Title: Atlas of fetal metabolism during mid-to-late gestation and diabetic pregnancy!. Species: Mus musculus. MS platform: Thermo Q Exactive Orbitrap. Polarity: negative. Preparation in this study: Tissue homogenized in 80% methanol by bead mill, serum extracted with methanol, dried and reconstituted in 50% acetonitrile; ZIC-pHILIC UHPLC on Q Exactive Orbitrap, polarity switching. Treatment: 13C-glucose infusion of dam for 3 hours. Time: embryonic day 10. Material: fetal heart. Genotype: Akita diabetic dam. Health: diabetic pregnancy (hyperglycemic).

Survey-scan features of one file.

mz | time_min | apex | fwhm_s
89.0412 | 5.04 | 2.0e4 | 139
184.8925 | 5.04 | 1.7e4 | 22
389.0479 | 5.09 | 3.7e4 | 19
188.9040 | 5.09 | 2.6e4 | 19
738.1851 | 5.09 | 2.5e4 | 16
99.0071 | 5.09 | 2.5e4 | 47
340.0527 | 5.09 | 2.1e4 | 28
377.0353 | 5.09 | 2.1e4 | 41
166.0645 | 5.09 | 1.8e4 | 95
114.9565 | 5.09 | 1.8e4 | 54
252.0868 | 5.09 | 1.6e4 | 31
199.0079 | 5.14 | 3.8e5 | 22
199.1110 | 5.14 | 3.3e5 | 22
716.2039 | 5.14 | 1.3e5 | 19
399.2938 | 5.14 | 1.1e5 | 25
388.1171 | 5.14 | 1.0e5 | 44
78.9569 | 5.14 | 9.7e4 | 16
182.9906 | 5.14 | 8.9e4 | 99
537.0864 | 5.14 | 8.3e4 | 28
411.1275 | 5.14 | 7.7e4 | 53
229.1067 | 5.14 | 7.4e4 | 54
352.0457 | 5.14 | 7.0e4 | 22
326.9488 | 5.14 | 5.5e4 | 19
516.1593 | 5.14 | 5.3e4 | 28
136.0388 | 5.14 | 4.3e4 | 44
224.0367 | 5.14 | 3.7e4 | 41
246.9606 | 5.14 | 1.8e4 | 35
124.9898 | 5.20 | 2.8e5 | 35
199.0238 | 5.20 | 2.4e5 | 41
325.0350 | 5.20 | 2.4e5 | 28
399.1022 | 5.20 | 2.3e5 | 25
203.0293 | 5.20 | 1.4e5 | 25
198.9955 | 5.20 | 1.2e5 | 19
293.1132 | 5.20 | 4.3e4 | 41
393.0791 | 5.20 | 4.1e4 | 44
271.0637 | 5.20 | 3.4e4 | 44
121.0145 | 5.20 | 3.3e4 | 50
938.2282 | 5.20 | 3.0e4 | 16
378.0693 | 5.20 | 2.6e4 | 35
182.9285 | 5.20 | 2.6e4 | 120
341.0294 | 5.20 | 2.4e4 | 13
155.0698 | 5.20 | 2.2e4 | 102
540.0965 | 5.20 | 2.0e4 | 16
295.0244 | 5.20 | 1.5e4 | 19
434.1582 | 5.20 | 1.4e4 | 28
599.1251 | 5.26 | 2.9e5 | 28
80.9727 | 5.26 | 2.7e5 | 16
122.9741 | 5.26 | 2.2e5 | 60
323.0194 | 5.26 | 1.5e5 | 35
607.1109 | 5.26 | 1.2e5 | 31
99.7707 | 5.26 | 8.6e4 | 35
459.0477 | 5.26 | 7.0e4 | 28
370.0641 | 5.26 | 4.2e4 | 35
204.0289 | 5.26 | 4.2e4 | 112
202.5310 | 5.26 | 4.1e4 | 19
278.0692 | 5.26 | 3.6e4 | 35
155.0446 | 5.26 | 3.1e4 | 47
167.0523 | 5.26 | 2.4e4 | 133
371.0404 | 5.26 | 2.3e4 | 32
100.0388 | 5.26 | 2.1e4 | 41
821.2560 | 5.26 | 2.0e4 | 32
155.1062 | 5.26 | 2.0e4 | 79
86.0232 | 5.26 | 1.7e4 | 50
138.5300 | 5.26 | 1.5e4 | 28
261.1484 | 5.26 | 1.5e4 | 35
199.0741 | 5.30 | 2.1e5 | 25
399.0533 | 5.30 | 2.1e5 | 35
399.1673 | 5.30 | 1.9e5 | 32
399.0592 | 5.30 | 1.9e5 | 35
821.1518 | 5.30 | 1.8e5 | 28
124.0057 | 5.30 | 1.7e5 | 10
477.0578 | 5.30 | 1.4e5 | 38
102.0181 | 5.30 | 9.5e4 | 41
78.9570 | 5.30 | 9.1e4 | 25
832.1947 | 5.30 | 8.5e4 | 38
259.1289 | 5.30 | 8.3e4 | 76
399.0459 | 5.30 | 7.9e4 | 35
810.2129 | 5.30 | 7.0e4 | 28
297.0134 | 5.30 | 6.8e4 | 47
399.1905 | 5.30 | 5.5e4 | 28
503.0540 | 5.30 | 5.5e4 | 41
109.0044 | 5.30 | 4.5e4 | 31
399.0228 | 5.30 | 4.3e4 | 28
629.0932 | 5.30 | 3.9e4 | 35
398.9749 | 5.30 | 3.8e4 | 19
184.9871 | 5.30 | 3.2e4 | 157
182.9961 | 5.30 | 3.1e4 | 120
354.0693 | 5.30 | 2.9e4 | 50
588.1607 | 5.30 | 2.8e4 | 22
79.9648 | 5.30 | 2.8e4 | 31
837.1195 | 5.30 | 2.7e4 | 25
423.0672 | 5.30 | 2.7e4 | 41
182.9793 | 5.30 | 2.7e4 | 50
222.0215 | 5.30 | 2.6e4 | 44
172.9901 | 5.30 | 2.1e4 | 22
277.0137 | 5.30 | 2.1e4 | 22
162.0474 | 5.30 | 1.8e4 | 25
113.0340 | 5.30 | 1.5e4 | 28
407.0666 | 5.36 | 3.5e5 | 35
610.1677 | 5.36 | 3.1e5 | 38
199.0167 | 5.36 | 2.0e5 | 35
199.0579 | 5.36 | 1.3e5 | 44
199.0513 | 5.36 | 1.2e5 | 25
225.0328 | 5.36 | 1.1e5 | 44
406.0701 | 5.36 | 9.2e4 | 35
298.9618 | 5.36 | 8.9e4 | 44
182.9711 | 5.36 | 7.8e4 | 224
637.0805 | 5.36 | 6.7e4 | 35
425.0772 | 5.36 | 4.9e4 | 41
399.1237 | 5.36 | 4.6e4 | 32
429.0915 | 5.36 | 4.2e4 | 28
135.0282 | 5.36 | 2.6e4 | 44
606.1143 | 5.36 | 2.5e4 | 25
297.1517 | 5.36 | 2.5e4 | 83
220.0271 | 5.36 | 2.3e4 | 22
151.0146 | 5.36 | 1.9e4 | 25
187.0596 | 5.41 | 2.0e5 | 41
199.0625 | 5.41 | 1.0e5 | 35
242.0770 | 5.41 | 4.9e4 | 29
437.0371 | 5.41 | 4.8e4 | 41
236.9922 | 5.41 | 4.3e4 | 50
280.0677 | 5.41 | 4.1e4 | 38
339.1984 | 5.41 | 3.9e4 | 38
99.0071 | 5.41 | 3.5e4 | 57
829.1372 | 5.41 | 2.6e4 | 22
199.2604 | 5.41 | 2.2e4 | 35
338.0306 | 5.41 | 2.2e4 | 22
85.0027 | 5.41 | 1.9e4 | 60
659.0602 | 5.41 | 1.4e4 | 19
163.0596 | 5.46 | 2.3e5 | 35
576.1607 | 5.46 | 1.8e5 | 34
843.1334 | 5.46 | 1.0e5 | 35
643.0893 | 5.46 | 9.2e4 | 41
146.0806 | 5.46 | 5.9e4 | 32
324.0508 | 5.46 | 5.2e4 | 25
497.0578 | 5.46 | 3.4e4 | 32
632.1711 | 5.46 | 3.4e4 | 102
157.0239 | 5.46 | 3.0e4 | 61
798.1866 | 5.46 | 2.8e4 | 25
608.1149 | 5.46 | 2.8e4 | 22
182.9459 | 5.46 | 2.6e4 | 57
166.0210 | 5.46 | 2.4e4 | 89
330.9984 | 5.46 | 2.1e4 | 69
236.0915 | 5.46 | 2.1e4 | 22
255.0498 | 5.46 | 2.0e4 | 25
208.0270 | 5.46 | 1.9e4 | 28
236.1728 | 5.46 | 1.8e4 | 19
269.2112 | 5.46 | 1.7e4 | 64
865.1147 | 5.46 | 1.7e4 | 29
198.9627 | 5.51 | 2.3e5 | 19
217.1067 | 5.51 | 8.1e4 | 47
182.9543 | 5.51 | 8.0e4 | 69
383.0452 | 5.51 | 5.1e4 | 22
116.0835 | 5.51 | 4.7e4 | 32
612.1698 | 5.51 | 2.7e4 | 28
210.0756 | 5.51 | 2.6e4 | 35
116.0782 | 5.51 | 2.4e4 | 28
240.1423 | 5.51 | 2.2e4 | 48
286.1873 | 5.51 | 2.1e4 | 51
152.9942 | 5.57 | 4.1e5 | 35
199.0067 | 5.57 | 3.7e5 | 19
199.0696 | 5.57 | 2.5e5 | 41
199.1083 | 5.57 | 1.3e5 | 22
353.0394 | 5.57 | 6.9e4 | 25
303.0101 | 5.57 | 6.8e4 | 57
182.8975 | 5.57 | 5.8e4 | 16
128.0701 | 5.57 | 3.6e4 | 35
387.1049 | 5.57 | 3.1e4 | 32
183.0265 | 5.57 | 3.1e4 | 48
151.0384 | 5.57 | 2.0e4 | 83
574.1447 | 5.57 | 1.8e4 | 19
239.0086 | 5.57 | 1.6e4 | 13
246.9604 | 5.57 | 1.6e4 | 54
443.0445 | 5.62 | 8.3e4 | 28
182.9545 | 5.62 | 8.2e4 | 48
632.1487 | 5.62 | 7.9e4 | 47
127.0748 | 5.62 | 5.8e4 | 44
193.0225 | 5.62 | 3.2e4 | 38
254.9942 | 5.62 | 2.8e4 | 47
212.0916 | 5.62 | 2.4e4 | 34
854.1760 | 5.62 | 2.4e4 | 38
302.0138 | 5.62 | 1.7e4 | 31
171.0647 | 5.67 | 4.3e5 | 41
243.0611 | 5.67 | 1.7e5 | 35
349.0892 | 5.67 | 1.3e5 | 19
189.0753 | 5.67 | 1.2e5 | 51
150.0405 | 5.67 | 1.0e5 | 28
420.1261 | 5.67 | 9.8e4 | 22
265.0085 | 5.67 | 8.7e4 | 53
388.0799 | 5.67 | 7.4e4 | 25
274.1286 | 5.67 | 5.1e4 | 35
373.1000 | 5.67 | 4.1e4 | 22
577.1639 | 5.67 | 4.0e4 | 31
556.1350 | 5.67 | 3.2e4 | 31
480.1116 | 5.67 | 3.1e4 | 28
621.2102 | 5.67 | 3.1e4 | 41
437.1675 | 5.67 | 3.1e4 | 28
377.0841 | 5.67 | 2.3e4 | 19
529.1307 | 5.67 | 2.2e4 | 22
422.1416 | 5.67 | 2.2e4 | 16
